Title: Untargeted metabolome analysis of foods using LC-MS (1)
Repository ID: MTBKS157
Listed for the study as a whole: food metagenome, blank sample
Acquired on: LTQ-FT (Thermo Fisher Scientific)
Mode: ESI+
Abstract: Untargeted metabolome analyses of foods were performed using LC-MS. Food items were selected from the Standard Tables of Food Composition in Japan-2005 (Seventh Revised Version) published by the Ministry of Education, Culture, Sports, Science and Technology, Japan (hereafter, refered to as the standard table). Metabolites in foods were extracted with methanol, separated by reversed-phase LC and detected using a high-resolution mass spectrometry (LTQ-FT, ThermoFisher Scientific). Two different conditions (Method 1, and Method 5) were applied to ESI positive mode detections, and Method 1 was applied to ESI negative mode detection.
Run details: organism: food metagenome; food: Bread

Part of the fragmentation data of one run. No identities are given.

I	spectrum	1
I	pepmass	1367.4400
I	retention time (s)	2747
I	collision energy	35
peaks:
633.7017;20.36,
794.5854;49.49,
1097.4402;31.76,
1189.3081;100.00,
1268.2606;11.88,
1348.6140;64.65

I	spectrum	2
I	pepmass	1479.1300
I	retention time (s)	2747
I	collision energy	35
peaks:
419.2645;100.00,
686.1792;19.36

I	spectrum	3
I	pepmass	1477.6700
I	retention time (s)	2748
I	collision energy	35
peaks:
640.8726;77.25,
750.3779;19.98,
899.7308;43.75,
1099.2812;100.00,
1227.1702;23.33,
1356.5204;36.35

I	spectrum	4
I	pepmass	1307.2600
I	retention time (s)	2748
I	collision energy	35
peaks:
736.9711;26.95,
753.2201;100.00,
845.7598;39.67,
1025.0159;73.88,
1032.6550;27.93,
1062.1257;45.31,
1277.6877;85.69,
1290.5737;35.28

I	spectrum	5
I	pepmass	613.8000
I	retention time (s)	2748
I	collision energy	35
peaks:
226.2067;60.89,
318.7803;100.00,
341.1461;41.60,
354.3203;36.55,
372.3539;53.56,
373.4609;16.67,
457.0963;63.96,
466.5105;44.68,
495.4323;31.91,
499.1137;64.65,
500.4014;31.81,
525.1183;45.85,
527.3935;33.18,
531.2220;62.11,
538.8926;25.78,
577.0870;42.33,
585.0959;64.94,
586.7491;11.69,
596.3431;34.59,
597.4096;87.94,
604.5937;37.28

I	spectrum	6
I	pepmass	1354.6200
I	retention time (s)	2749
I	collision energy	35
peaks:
881.8959;25.37,
952.8365;50.15,
1110.7041;85.79,
1286.6860;31.25,
1331.4586;100.00

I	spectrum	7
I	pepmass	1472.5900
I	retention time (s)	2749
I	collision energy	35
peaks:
398.3317;68.16,
485.3852;67.04,
632.0323;34.62,
693.5927;32.86,
963.4746;100.00,
1131.4161;87.70,
1357.7153;56.30

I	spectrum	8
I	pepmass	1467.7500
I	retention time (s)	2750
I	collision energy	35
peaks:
396.4319;19.53,
836.4845;26.95,
852.4019;46.68,
873.5287;6.65,
929.5183;6.65,
965.8931;17.90,
1038.0594;22.72,
1279.4249;100.00,
1354.5693;14.38

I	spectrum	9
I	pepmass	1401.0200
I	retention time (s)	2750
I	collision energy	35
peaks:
647.5553;78.66,
756.9872;55.22,
774.5197;30.44,
785.2936;100.00,
825.6812;63.13,
861.4780;21.68,
896.8943;44.78,
1313.5466;27.37,
1315.8579;34.72,
1316.7798;27.56,
1355.7195;61.57,
1364.9730;34.79,
1382.7925;89.94,
1383.8131;53.32

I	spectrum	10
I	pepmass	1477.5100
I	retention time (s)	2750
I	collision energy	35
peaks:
572.3066;18.26,
689.7272;40.11,
779.0283;20.39,
944.3802;94.82,
1146.5840;68.41,
1217.0260;87.40,
1234.4541;79.93,
1426.7727;100.00,
1449.5658;48.29,
1459.2866;17.92

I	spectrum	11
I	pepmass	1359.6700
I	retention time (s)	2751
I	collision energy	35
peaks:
883.2556;30.10,
891.2971;22.01,
893.3899;45.07,
903.4961;29.54,
1048.5892;13.11,
1079.5950;68.90,
1121.5291;20.92,
1135.4452;34.99,
1162.1897;18.86,
1170.8085;100.00,
1301.9092;59.03,
1314.8986;23.94,
1355.4580;63.43

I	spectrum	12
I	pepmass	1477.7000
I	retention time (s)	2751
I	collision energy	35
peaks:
407.6917;32.64,
822.8541;29.49,
937.7124;47.14,
1163.8823;38.99,
1239.9069;95.21,
1358.5308;37.50,
1425.5607;47.00,
1445.2694;26.07,
1459.6984;100.00

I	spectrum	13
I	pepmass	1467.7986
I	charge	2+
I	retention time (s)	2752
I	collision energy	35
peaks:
1720.5673;10.42,
1833.2327;6.95,
1841.9470;51.46,
1892.7126;13.09,
1900.4991;37.16,
1915.7723;69.19,
1917.4681;7.19,
1930.9930;7.90,
1939.6803;31.62,
1945.0204;5.70,
1951.6241;32.69,
1956.4620;9.79,
1963.6996;13.87,
1967.8630;13.23,
1969.5751;8.74,
1980.1824;27.66,
1982.6857;100.00,
1984.5255;5.51,
1988.1600;10.35,
1996.7203;6.48,
1997.6962;28.54,
1998.7281;15.92

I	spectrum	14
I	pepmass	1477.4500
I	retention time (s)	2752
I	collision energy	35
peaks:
605.5653;78.12,
662.4812;21.78,
1107.6311;17.19,
1220.5757;52.20,
1459.5071;57.23,
1460.7301;100.00

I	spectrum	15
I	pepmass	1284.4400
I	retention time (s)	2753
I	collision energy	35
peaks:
484.0274;11.13,
587.4025;23.65,
685.4832;14.25,
727.3891;26.37,
846.7351;43.65,
851.2142;20.07,
910.8225;7.70,
975.5492;15.27,
1017.5686;29.71,
1062.3199;45.19,
1069.8009;20.79,
1097.9149;9.77,
1232.0778;40.11,
1237.3844;11.13,
1248.2601;12.52,
1255.2825;13.21,
1260.3274;76.27,
1266.5333;100.00,
1267.6523;10.89

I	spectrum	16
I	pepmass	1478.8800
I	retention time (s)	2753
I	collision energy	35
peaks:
993.3682;17.14,
1140.6864;17.15,
1150.5123;15.76,
1435.0812;100.00,
1437.8046;66.31

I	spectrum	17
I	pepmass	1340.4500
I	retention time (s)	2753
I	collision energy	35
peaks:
1016.5291;40.04,
1079.4446;77.29,
1109.9775;100.00,
1136.9735;32.08,
1196.7935;45.19,
1208.7112;77.00

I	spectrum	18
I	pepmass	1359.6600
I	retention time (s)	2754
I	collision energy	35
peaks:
380.6857;14.61,
387.1535;38.26,
477.5607;36.84,
631.7975;100.00,
891.4484;61.57,
1208.9712;47.49,
1217.6859;30.27,
1305.9432;93.07,
1312.8073;25.98,
1314.9294;91.21,
1342.6921;59.23

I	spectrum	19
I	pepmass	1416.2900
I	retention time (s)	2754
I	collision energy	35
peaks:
741.4800;19.42,
771.6177;64.50,
784.1871;17.38,
1013.9227;91.75,
1306.9891;23.00,
1397.8296;100.00

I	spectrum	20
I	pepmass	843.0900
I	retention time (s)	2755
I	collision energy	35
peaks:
337.3399;18.32,
432.1883;16.21,
537.3447;15.34,
598.4987;18.08,
611.7999;34.13,
680.9022;39.43,
695.4756;51.17,
696.1513;19.91,
701.7589;49.90,
710.9099;24.94,
769.0657;33.20,
787.2742;74.32,
791.3652;16.21,
800.0652;65.33,
806.3311;59.62,
809.1212;100.00,
823.4487;17.63,
824.5359;82.76,
825.6196;71.24,
826.4862;24.24,
832.8260;47.36,
834.5456;62.55

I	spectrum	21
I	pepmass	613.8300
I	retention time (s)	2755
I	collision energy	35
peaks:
227.0102;14.78,
451.4981;15.21,
477.4115;65.67,
481.3204;38.28,
499.3972;27.29,
500.0656;20.51,
511.6589;11.60,
523.8897;26.83,
526.0102;47.36,
559.7354;48.12,
564.5789;17.37,
568.0826;17.16,
586.5432;15.33,
596.9632;100.00,
603.9274;12.19,
605.0237;34.50

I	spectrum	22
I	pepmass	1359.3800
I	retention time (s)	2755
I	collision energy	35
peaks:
451.2627;27.00,
585.2695;12.22,
858.0797;25.66,
861.9478;13.22,
901.7681;35.40,
1044.6306;17.82,
1131.8083;14.98,
1259.1825;40.04,
1289.0515;100.00,
1303.7625;89.99,
1313.7355;64.65,
1330.8805;99.02,
1341.7205;27.34

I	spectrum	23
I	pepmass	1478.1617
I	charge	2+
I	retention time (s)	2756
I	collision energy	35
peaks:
1775.5206;3.46,
1843.1770;6.32,
1853.8264;24.08,
1869.5199;9.08,
1883.8448;4.24,
1912.9332;20.32,
1917.2382;10.27,
1934.6000;5.72,
1937.7430;13.60,
1946.2273;15.19,
1955.6591;4.32,
1959.3177;10.14,
1966.5502;21.44,
1970.7585;7.83,
1978.1483;100.00,
1979.0983;11.03,
1982.5657;6.92,
1997.3513;5.86,
1998.2400;10.83,
1999.0543;4.91,
1999.8381;5.26

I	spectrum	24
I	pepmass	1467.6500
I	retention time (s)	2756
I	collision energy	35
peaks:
557.7108;26.83,
727.5870;71.44,
888.5656;18.38,
1089.5920;100.00,
1133.2316;94.97,
1200.3026;59.08,
1269.8376;79.88

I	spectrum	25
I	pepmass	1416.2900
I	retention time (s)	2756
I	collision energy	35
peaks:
487.5450;16.46,
1065.4148;56.15,
1092.3618;30.52,
1112.5671;14.87,
1156.5686;11.19,
1371.0577;9.53,
1379.3942;91.99,
1387.6615;100.00,
1397.5100;16.67,
1405.2468;39.21

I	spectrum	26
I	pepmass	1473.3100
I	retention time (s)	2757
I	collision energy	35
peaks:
635.1779;19.51,
640.6179;37.35,
773.2206;33.54,
977.4199;12.22,
1015.2725;100.00,
1081.2446;49.46,
1139.1412;51.46,
1139.9473;65.28,
1216.7188;28.25,
1229.7056;46.31,
1314.4220;78.37,
1415.7073;12.19,
1447.5007;42.38,
1451.5624;27.32,
1465.5511;11.20

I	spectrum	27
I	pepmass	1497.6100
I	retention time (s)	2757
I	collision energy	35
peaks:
633.5132;100.00,
1342.0396;22.28,
1432.6967;83.40,
1461.0692;64.16,
1479.2821;44.07

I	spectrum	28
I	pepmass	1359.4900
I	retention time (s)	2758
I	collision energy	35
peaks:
398.3479;14.36,
716.7617;11.52,
939.9471;5.87,
1192.8219;11.97,
1202.8367;12.46,
1247.5670;18.31,
1331.4432;100.00,
1341.6334;49.24,
1342.8976;61.57

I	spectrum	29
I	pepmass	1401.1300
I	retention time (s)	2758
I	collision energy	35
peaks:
652.8897;43.85,
844.4695;9.25,
861.4995;100.00,
922.6199;11.29,
1120.5417;22.50,
1121.4674;14.39,
1155.3173;24.48,
1193.0566;47.63,
1208.0239;30.62,
1225.7665;31.52,
1308.6823;13.34,
1366.7660;19.37,
1372.2520;90.92,
1383.6565;42.60,
1384.8638;27.54

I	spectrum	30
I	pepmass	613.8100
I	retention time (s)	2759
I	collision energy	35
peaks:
202.1533;28.27,
371.8876;46.31,
389.0067;100.00,
403.0644;65.14,
432.1210;49.41,
517.5662;26.12,
549.7675;42.97,
568.2877;51.12,
579.6500;89.94,
595.3123;25.37,
597.1251;26.98
